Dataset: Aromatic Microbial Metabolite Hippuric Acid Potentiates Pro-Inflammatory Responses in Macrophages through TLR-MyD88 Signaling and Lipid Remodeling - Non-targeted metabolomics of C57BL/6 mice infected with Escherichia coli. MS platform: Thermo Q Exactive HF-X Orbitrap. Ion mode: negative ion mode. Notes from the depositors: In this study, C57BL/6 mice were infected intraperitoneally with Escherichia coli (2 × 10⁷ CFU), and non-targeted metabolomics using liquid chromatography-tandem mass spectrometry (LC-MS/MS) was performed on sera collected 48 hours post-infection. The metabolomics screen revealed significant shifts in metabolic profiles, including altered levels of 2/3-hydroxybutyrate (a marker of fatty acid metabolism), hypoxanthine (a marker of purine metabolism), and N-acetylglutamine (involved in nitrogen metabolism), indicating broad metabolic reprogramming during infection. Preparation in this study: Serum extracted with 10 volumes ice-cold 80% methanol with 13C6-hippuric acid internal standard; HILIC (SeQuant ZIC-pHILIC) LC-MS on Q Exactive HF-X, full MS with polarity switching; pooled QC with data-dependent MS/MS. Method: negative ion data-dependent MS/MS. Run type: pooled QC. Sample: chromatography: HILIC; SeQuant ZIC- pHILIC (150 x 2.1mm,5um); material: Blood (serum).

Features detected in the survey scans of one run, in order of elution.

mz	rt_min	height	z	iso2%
719.7650	16.31	3.5e5	-	-
315.4017	16.31	3.5e5	-	-
86.9733	16.31	3.2e5	-	-
241.9217	16.31	3.2e5	-	-
314.9002	16.32	4.5e6	1	-
484.8509	16.32	3.9e6	1	-
393.8639	16.32	3.8e6	-	-
348.3877	16.32	3.6e6	2	-
162.9570	16.32	1.1e6	-	-
280.9211	16.32	9.6e5	-	-
73.7268	16.32	9.0e5	-	-
342.8956	16.32	7.7e5	-	-
431.8682	16.32	4.2e5	-	-
296.9194	16.32	4.1e5	-	-
256.9270	16.32	4.0e5	-	-
633.7959	16.32	3.7e5	-	-
162.9429	16.32	3.7e5	-	-
208.9542	16.32	3.3e5	-	-
382.8732	16.32	3.1e5	-	-
364.8776	16.33	3.2e6	-	-
426.8498	16.33	3.0e6	1	-
356.9043	16.33	2.7e6	-	-
340.8817	16.33	2.3e6	1	-
499.8287	16.33	1.0e6	-	-
87.0451	16.33	8.6e5	-	-
269.9279	16.33	8.2e5	-	-
638.7795	16.33	8.0e5	-	-
400.8838	16.33	7.4e5	-	-
124.9717	16.33	6.7e5	-	-
532.8146	16.33	4.7e5	-	-
167.9914	16.33	4.6e5	-	-
86.9725	16.33	4.3e5	-	-
468.8410	16.33	4.2e5	-	-
186.9723	16.33	4.0e5	-	-
462.8689	16.33	3.9e5	-	-
404.8700	16.33	3.8e5	-	-
91.9716	16.33	3.3e5	-	-
320.8855	16.35	2.0e6	-	-
605.7933	16.35	8.2e5	-	-
101.9889	16.35	8.1e5	-	-
613.2994	16.35	7.3e5	-	-
508.8369	16.35	5.7e5	-	-
700.7619	16.35	4.4e5	-	-
334.9057	16.35	4.2e5	-	-
250.9399	16.36	1.2e6	-	-
287.8996	16.36	1.1e6	-	-
686.2781	16.36	5.0e5	-	-
162.3562	16.36	3.5e5	-	-
122.9701	16.38	6.3e5	-	-
633.2957	16.38	5.7e5	-	-
204.9133	16.39	5.0e6	-	-
244.9059	16.39	4.5e6	-	-
156.9460	16.39	3.6e6	-	-
86.9747	16.39	3.0e6	-	-
162.9634	16.39	9.9e5	-	-
228.9369	16.39	9.4e5	-	-
726.7494	16.39	3.2e5	-	-
185.9714	16.40	5.1e5	-	-
228.9266	16.42	7.2e5	-	-
461.8378	16.42	6.2e5	-	-
418.8403	16.42	3.1e5	-	-
408.8553	16.43	2.4e6	1	-
567.8021	16.43	6.7e5	-	-
673.7670	16.43	5.9e5	-	-
401.8509	16.43	4.7e5	-	-
409.3570	16.43	3.3e5	2	-
156.9460	16.44	3.7e6	-	-
182.9313	16.44	2.6e6	-	-
375.8693	16.44	2.1e6	-	-
587.7986	16.44	5.6e5	-	-
352.8685	16.44	4.4e5	-	-
178.9340	16.46	3.1e6	-	-
86.9747	16.46	2.9e6	-	-
355.8731	16.46	2.7e6	1	-
628.7717	16.46	9.5e5	-	-
562.7996	16.46	8.0e5	-	-
620.7848	16.46	7.3e5	-	-
100.9875	16.46	5.1e5	-	-
500.8248	16.46	4.9e5	-	-
284.8985	16.46	4.6e5	-	-
640.7814	16.46	4.5e5	-	-
746.7458	16.46	3.2e5	-	-
80.0118	16.47	4.8e6	-	-
145.9835	16.47	3.9e6	-	-
456.8350	16.47	2.4e6	-	-
522.8067	16.47	1.4e6	-	-
78.9590	16.47	1.2e6	-	-
302.8908	16.47	5.0e5	-	-
256.9181	16.47	4.3e5	-	-
381.8547	16.47	4.1e5	-	-
693.7636	16.47	4.0e5	-	-
840.7011	16.47	3.1e5	-	-
734.7369	16.49	4.9e5	-	-
446.8236	16.49	4.0e5	-	-
487.8192	16.49	3.8e5	-	-
288.8959	16.50	8.9e5	-	-
380.8517	16.50	4.9e5	-	-
434.8369	16.50	4.4e5	-	-
383.8563	16.50	4.0e5	-	-
145.9834	16.51	2.0e6	-	-
